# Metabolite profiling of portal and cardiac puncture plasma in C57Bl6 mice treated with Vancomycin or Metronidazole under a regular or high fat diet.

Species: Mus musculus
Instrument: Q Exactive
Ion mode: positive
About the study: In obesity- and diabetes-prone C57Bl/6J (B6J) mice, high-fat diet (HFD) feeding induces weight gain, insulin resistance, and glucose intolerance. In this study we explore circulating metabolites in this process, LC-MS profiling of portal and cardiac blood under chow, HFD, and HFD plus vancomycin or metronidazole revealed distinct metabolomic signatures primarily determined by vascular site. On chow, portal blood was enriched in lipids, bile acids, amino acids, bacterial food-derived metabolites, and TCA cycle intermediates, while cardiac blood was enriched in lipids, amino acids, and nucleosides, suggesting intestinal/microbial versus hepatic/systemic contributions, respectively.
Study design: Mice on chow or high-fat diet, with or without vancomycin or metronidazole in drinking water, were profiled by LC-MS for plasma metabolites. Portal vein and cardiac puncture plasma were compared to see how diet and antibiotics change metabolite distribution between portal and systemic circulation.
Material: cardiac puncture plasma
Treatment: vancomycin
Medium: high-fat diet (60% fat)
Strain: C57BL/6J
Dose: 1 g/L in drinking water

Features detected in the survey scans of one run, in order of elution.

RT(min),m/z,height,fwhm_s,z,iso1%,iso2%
7.90,103.130,2.3e5,5,-,-,-
7.91,84.911,2.0e5,5,-,-,-
7.92,532.277,2.3e6,3,1,27,-
7.92,482.321,2.0e6,4,1,26,-
7.92,697.332,2.3e5,3,-,-,-
7.92,584.289,1.8e5,3,1,30,-
7.93,516.303,1.7e6,3,1,26,-
7.93,520.278,6.6e5,3,1,26,-
7.93,505.307,1.9e5,3,-,-,-
7.93,645.320,3.8e5,3,1,29,-
7.94,629.346,1.0e6,5,1,31,4
7.94,504.303,5.7e5,3,-,-,-
7.94,492.306,3.9e5,3,1,25,-
7.94,344.981,2.9e5,3,-,-,-
7.94,627.330,2.8e5,3,1,37,-
7.94,560.306,1.8e5,5,1,33,-
7.94,149.992,3.0e6,4,1,4,7
7.94,165.966,1.8e6,3,1,4,13
7.94,372.049,1.3e6,3,-,-,-
7.94,520.314,1.1e6,4,1,28,-
7.94,313.033,8.5e5,4,-,-,-
7.94,329.007,8.2e5,3,1,9,8
7.94,261.020,7.5e5,3,1,9,-
7.94,522.353,5.3e5,5,-,-,-
7.94,562.323,5.1e5,6,1,31,10
7.94,578.133,3.8e5,3,1,16,-
7.94,388.023,3.0e5,3,-,-,-
7.94,646.119,2.9e5,3,1,17,-
7.94,786.593,2.8e5,9,1,58,-
7.94,662.093,2.6e5,3,1,18,-
7.94,131.081,2.6e5,3,-,-,-
7.94,653.346,2.4e5,5,1,36,-
7.94,551.066,2.2e5,3,-,-,-
7.94,566.318,2.0e5,5,-,-,-
7.94,594.107,1.9e5,3,1,13,-
7.95,467.105,4.2e5,3,1,16,-
7.95,689.161,2.5e5,3,1,23,-
7.95,535.092,2.9e5,3,-,-,-
7.95,276.994,2.2e5,3,-,-,-
7.96,91.058,2.3e6,3,1,1,-
